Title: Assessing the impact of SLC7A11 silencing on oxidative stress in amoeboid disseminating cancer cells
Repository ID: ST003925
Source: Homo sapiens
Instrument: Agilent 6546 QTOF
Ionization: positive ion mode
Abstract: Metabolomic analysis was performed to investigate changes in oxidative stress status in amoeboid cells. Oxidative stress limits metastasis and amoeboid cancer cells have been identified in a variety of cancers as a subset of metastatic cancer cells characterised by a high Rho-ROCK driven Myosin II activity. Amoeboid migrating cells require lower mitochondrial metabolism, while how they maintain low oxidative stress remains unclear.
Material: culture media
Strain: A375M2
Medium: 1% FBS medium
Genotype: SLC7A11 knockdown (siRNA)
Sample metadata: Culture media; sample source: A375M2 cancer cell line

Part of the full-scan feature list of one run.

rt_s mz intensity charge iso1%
442 139.085 2.9e4 - -
442 703.124 2.0e4 - -
442 460.023 1.2e4 - -
442 380.091 1.2e4 - -
442 496.967 1.1e4 - -
442 479.140 1.0e4 1 33
442 656.961 1.0e4 - -
442 566.841 1.0e4 - -
442 102.054 9.3e3 - -
442 529.179 8.7e3 - -
442 699.128 8.1e3 - -
442 137.070 7.9e3 - -
442 401.006 7.8e3 - -
442 917.033 6.8e3 - -
442 463.164 5.6e3 - -
442 436.976 5.6e3 - -
443 217.116 2.6e4 1 13
443 291.098 2.6e4 1 15
443 175.085 2.1e4 - -
443 203.079 2.0e4 - -
443 158.058 1.9e4 - -
443 165.030 1.8e4 - -
443 159.064 1.8e4 - -
443 295.107 8.5e3 - -
443 150.054 8.4e3 - -
443 182.056 8.2e3 - -
443 136.038 7.9e3 - -
443 337.145 6.8e3 - -
444 152.055 2.9e4 - -
444 109.004 1.5e4 - -
444 158.043 1.5e4 - -
444 279.071 1.3e4 - -
444 320.094 1.3e4 - -
444 297.099 1.1e4 - -
444 135.029 7.8e3 - -
444 630.987 7.3e3 - -
444 547.170 7.0e3 - -
445 169.132 2.9e4 - -
445 455.025 2.5e4 - -
445 279.064 2.5e4 - -
445 525.188 2.1e4 1 32
445 243.121 1.6e4 - -
445 477.006 1.1e4 - -
445 787.279 1.0e4 - -
445 240.082 9.9e3 - -
445 638.235 9.5e3 - -
445 398.127 8.6e3 - -
445 197.988 7.1e3 - -
445 519.172 7.0e3 - -
445 309.090 6.5e3 - -
445 492.973 6.0e3 - -
445 418.190 5.6e3 - -
446 269.055 2.8e4 - -
446 194.102 1.6e4 - -
446 471.037 6.9e3 - -
447 487.015 4.1e4 1 14
447 616.254 2.4e4 1 34
447 317.069 2.2e4 - -
447 211.142 1.9e4 - -
447 739.342 1.3e4 - -
447 460.982 1.1e4 - -
447 508.995 1.1e4 - -
447 662.976 9.5e3 - -
447 285.019 9.5e3 - -
447 583.150 7.9e3 - -
447 186.056 6.9e3 - -
447 210.104 5.9e3 - -
447 217.093 5.7e3 - -
447 330.125 5.6e3 - -
448 156.064 4.0e4 1 10
448 232.076 3.9e4 1 24
448 137.045 3.0e4 - -
448 305.083 2.5e4 1 16
448 311.052 2.5e4 1 14
448 445.078 1.6e4 - -
448 222.068 9.5e3 - -
448 524.962 9.2e3 - -
448 147.077 8.8e3 - -
448 231.067 7.5e3 - -
448 245.083 7.0e3 - -
449 262.114 3.0e4 - -
449 392.118 2.8e4 1 21
449 675.290 1.5e4 - -
449 212.088 1.4e4 - -
449 112.075 1.2e4 - -
449 235.106 1.1e4 - -
449 439.211 1.0e4 1 41
449 151.060 1.0e4 - -
449 398.200 8.5e3 - -
449 338.108 8.5e3 - -
449 313.136 8.4e3 - -
449 301.156 6.5e3 - -
449 154.047 6.0e3 - -
450 239.112 2.2e4 - -
450 177.101 1.7e4 - -
450 152.069 1.2e4 - -
450 343.091 1.1e4 - -
450 261.094 1.0e4 - -
450 237.082 8.5e3 - -
450 681.252 6.3e3 - -
450 252.142 5.8e3 - -
451 169.096 4.1e4 1 9
451 167.091 3.6e4 1 11
451 253.114 3.1e4 1 10
451 237.133 7.5e3 - -
451 134.059 7.1e3 - -
452 122.095 3.9e4 1 9
452 252.863 6.9e3 - -
452 235.073 6.1e3 - -
453 180.929 1.5e4 - -
453 179.035 8.8e3 - -
453 105.069 7.2e3 - -
453 118.063 7.1e3 - -
453 372.868 6.9e3 - -
453 321.109 6.2e3 - -
453 218.909 6.1e3 - -
453 588.822 5.7e3 - -
454 115.053 4.1e4 - -
454 144.046 3.2e4 1 10
454 117.056 2.9e4 - -
454 116.940 2.8e4 - -
454 142.064 2.5e4 - -
454 159.066 1.6e4 - -
454 113.028 1.3e4 - -
454 103.053 1.3e4 - -
454 161.086 1.1e4 - -
454 117.930 1.1e4 - -
454 126.935 9.5e3 - -
454 291.036 9.4e3 - -
454 311.136 9.4e3 - -
454 105.044 7.1e3 - -
454 302.890 5.9e3 - -
455 211.106 1.8e4 1 21
455 198.072 1.7e4 - -
455 520.025 1.3e4 1 16
455 308.068 1.0e4 - -
455 469.005 9.8e3 - -
455 246.933 8.6e3 - -
455 109.942 7.8e3 - -
455 127.049 7.5e3 - -
455 245.098 6.5e3 - -
456 360.124 3.0e4 1 17
456 118.085 2.5e4 - -
456 198.939 1.7e4 - -
456 344.071 1.3e4 - -
456 293.042 1.2e4 - -
456 182.011 8.7e3 - -
456 227.111 7.9e3 - -
456 243.132 7.8e3 - -
456 225.121 7.6e3 - -
456 258.880 7.5e3 - -
456 229.103 7.2e3 - -
456 136.061 7.2e3 - -
457 247.127 4.0e4 - -
457 428.826 2.1e4 - -
457 144.064 2.0e4 - -
457 269.109 1.7e4 - -
457 230.100 1.3e4 - -
457 184.095 1.3e4 - -
457 298.868 1.2e4 - -
457 304.094 8.7e3 - -
457 239.965 7.8e3 - -
457 112.049 6.9e3 - -
457 136.930 6.4e3 - -
457 282.890 6.1e3 - -
458 236.898 3.3e4 - -
458 257.039 2.9e4 - -
458 102.925 2.7e4 - -
458 308.083 6.4e3 - -
458 229.117 5.7e3 - -
459 380.091 3.0e4 1 19
459 134.026 1.6e4 - -
459 374.902 9.6e3 - -
459 402.073 9.5e3 - -
459 170.080 6.2e3 - -
459 184.114 5.9e3 - -
459 252.864 5.6e3 - -
460 229.153 2.8e4 1 15
460 367.146 1.4e4 1 23
460 251.098 8.8e3 - -
460 218.888 7.7e3 - -
460 200.100 6.5e3 - -
461 210.140 1.2e4 - -
461 595.140 9.0e3 - -
461 138.090 8.8e3 - -
461 199.056 8.6e3 - -
461 653.252 6.6e3 - -
461 287.148 6.5e3 - -
461 230.888 5.6e3 - -
462 324.153 3.8e4 1 18
462 351.200 3.6e4 1 22
462 441.169 3.6e4 1 17
462 611.114 3.2e4 1 22
462 227.137 3.1e4 1 16
462 136.075 2.5e4 - -
462 793.403 1.5e4 1 51
462 837.366 1.3e4 - -
462 272.158 1.2e4 - -
462 218.938 1.1e4 - -
462 787.076 1.1e4 - -
462 633.093 1.1e4 - -
462 154.085 9.5e3 - -
462 617.129 9.0e3 1 32
462 223.067 8.6e3 - -
462 207.111 8.6e3 - -
462 249.132 8.3e3 - -
462 595.150 8.1e3 - -
462 140.949 8.0e3 - -
462 110.095 7.9e3 - -
462 236.137 7.6e3 - -
462 379.195 7.6e3 - -
462 252.169 7.0e3 - -
462 749.130 6.8e3 - -
462 829.363 6.8e3 - -
462 809.056 6.6e3 - -
462 771.112 6.3e3 - -
462 399.250 6.3e3 - -
462 649.061 6.2e3 - -
462 249.119 6.2e3 - -
462 397.442 5.8e3 - -
462 167.116 5.7e3 - -
462 278.147 5.6e3 - -
463 411.184 3.6e4 1 22
463 155.080 2.5e4 1 13
463 289.077 1.8e4 - -
463 279.098 1.2e4 - -
463 807.382 8.7e3 - -
463 150.056 7.7e3 - -
463 218.054 6.2e3 - -
463 172.132 5.9e3 - -
464 294.104 2.8e4 1 16
464 328.136 1.7e4 1 17
464 277.114 8.8e3 - -
465 198.072 1.6e4 - -
465 302.194 8.6e3 - -
466 423.097 3.3e4 1 17
466 310.126 3.2e4 1 27
466 384.111 1.6e4 - -
466 168.087 1.3e4 - -
466 313.137 1.2e4 - -
466 766.045 1.0e4 - -
466 168.064 9.7e3 - -
466 477.107 8.2e3 - -
466 277.089 7.9e3 - -
466 252.071 7.8e3 - -
466 122.059 7.1e3 - -
466 309.090 6.9e3 1 35
466 243.042 6.6e3 - -
466 140.069 5.9e3 - -
467 167.080 3.9e4 - -
467 169.132 3.7e4 1 17
467 495.118 2.3e4 - -
467 503.206 2.2e4 1 30
467 122.070 2.2e4 - -
467 153.101 1.6e4 - -
467 279.064 1.6e4 - -
467 477.006 1.3e4 - -
467 325.068 9.6e3 - -
467 159.027 8.9e3 - -
467 630.988 7.7e3 - -
467 492.973 7.6e3 - -
467 311.124 7.3e3 - -
467 281.105 6.7e3 - -
467 668.934 5.7e3 - -
468 455.025 3.7e4 1 17
468 275.107 9.2e3 - -
468 525.184 8.1e3 - -
468 279.072 7.7e3 - -
468 334.110 6.9e3 - -
469 402.073 1.6e4 1 24
469 186.075 7.9e3 - -
469 439.048 6.8e3 - -
469 620.103 5.6e3 - -
470 273.057 3.6e4 - -
470 519.172 1.6e4 1 28
470 344.072 1.6e4 - -
470 180.086 1.0e4 - -
470 350.118 9.2e3 1 32
470 547.170 7.6e3 - -
470 366.005 6.7e3 - -
470 551.075 6.2e3 - -
470 471.193 5.7e3 - -
471 220.933 3.4e4 - -
471 120.210 3.4e4 - -
471 353.140 2.8e4 - -
471 609.218 2.4e4 1 35
471 101.037 2.3e4 - -
471 429.231 2.1e4 1 26
471 242.915 2.0e4 - -
471 567.052 1.9e4 - -
471 391.091 1.7e4 - -
471 428.164 1.7e4 1 43
471 120.224 1.6e4 - -
471 251.075 1.4e4 - -
471 472.139 1.3e4 1 24
471 519.211 1.2e4 - -
471 326.075 9.8e3 - -
471 466.122 9.4e3 - -
471 396.894 9.4e3 - -
471 429.974 9.3e3 - -
471 631.198 8.6e3 - -
471 146.059 8.2e3 - -
471 211.051 8.1e3 - -
471 440.859 7.0e3 - -
471 354.147 7.0e3 - -
471 192.031 6.9e3 - -
471 462.840 6.9e3 - -
471 498.989 6.9e3 - -
471 375.113 6.8e3 - -
471 520.209 6.7e3 - -
471 205.043 6.6e3 - -
471 617.033 6.3e3 - -
471 659.198 6.3e3 - -
471 314.169 6.2e3 - -
471 798.075 6.2e3 - -
471 120.057 6.1e3 - -
471 653.182 6.1e3 - -
471 264.896 6.0e3 - -
471 643.882 5.9e3 - -
471 593.240 5.7e3 - -
472 117.056 2.4e4 - -
472 148.074 1.7e4 - -
472 545.071 1.6e4 1 23
472 106.072 1.5e4 - -
472 336.150 1.2e4 - -
472 106.064 1.1e4 - -
472 485.354 8.9e3 - -
472 120.276 8.8e3 - -
472 418.877 8.5e3 - -
472 456.824 7.7e3 - -
472 231.072 7.5e3 - -
472 739.321 7.2e3 - -
472 450.145 6.0e3 - -
473 104.048 2.0e4 - -
473 227.101 1.2e4 - -
473 385.241 1.0e4 - -
473 319.134 8.9e3 - -
473 249.083 8.5e3 - -
473 458.120 8.4e3 - -
473 445.079 8.3e3 - -
473 599.918 7.3e3 - -
474 166.093 3.9e4 1 16
474 383.189 2.9e4 1 25
474 353.132 2.4e4 1 37
474 353.144 2.4e4 - -
474 188.075 2.3e4 - -
474 320.078 1.7e4 - -
474 405.171 1.6e4 1 32
474 331.162 1.5e4 1 24
474 590.086 1.4e4 - -
474 417.942 1.2e4 - -
474 234.059 1.2e4 - -
474 772.060 6.6e3 - -
474 788.027 6.1e3 - -
474 529.094 5.6e3 - -
475 401.975 2.4e4 1 16
475 364.017 1.6e4 1 25
475 200.090 1.3e4 - -
475 556.167 1.3e4 1 35
475 584.167 1.2e4 1 32
475 611.016 1.1e4 - -
475 423.957 1.1e4 - -
475 250.037 1.1e4 - -
475 596.101 1.1e4 1 31
475 583.018 9.6e3 - -
475 589.033 9.5e3 - -
475 577.937 9.2e3 - -
475 190.016 9.0e3 - -
475 385.998 8.4e3 - -
475 540.190 8.4e3 1 53
475 568.054 7.1e3 - -
475 562.174 7.0e3 1 41
475 106.041 6.7e3 - -
475 555.956 6.5e3 - -
475 325.085 6.2e3 - -
475 165.029 6.2e3 - -
476 518.209 2.8e4 - -
476 397.108 2.2e4 1 19
476 578.150 1.2e4 - -
476 572.134 1.2e4 1 30
476 102.052 9.7e3 - -
476 531.083 7.5e3 - -
476 108.058 6.8e3 - -
477 445.122 1.3e4 - -
477 451.139 1.2e4 - -
478 407.163 3.0e4 1 30
478 505.170 2.1e4 - -
478 116.033 1.8e4 - -
478 160.095 1.5e4 - -
478 462.023 1.1e4 - -
478 477.988 9.4e3 - -
478 484.005 9.1e3 - -
478 156.100 9.0e3 - -
478 374.912 7.9e3 - -
478 418.057 7.8e3 - -
478 259.074 7.4e3 - -
478 429.145 7.1e3 - -
478 174.111 6.8e3 - -
478 675.931 6.6e3 - -
478 697.096 6.3e3 - -
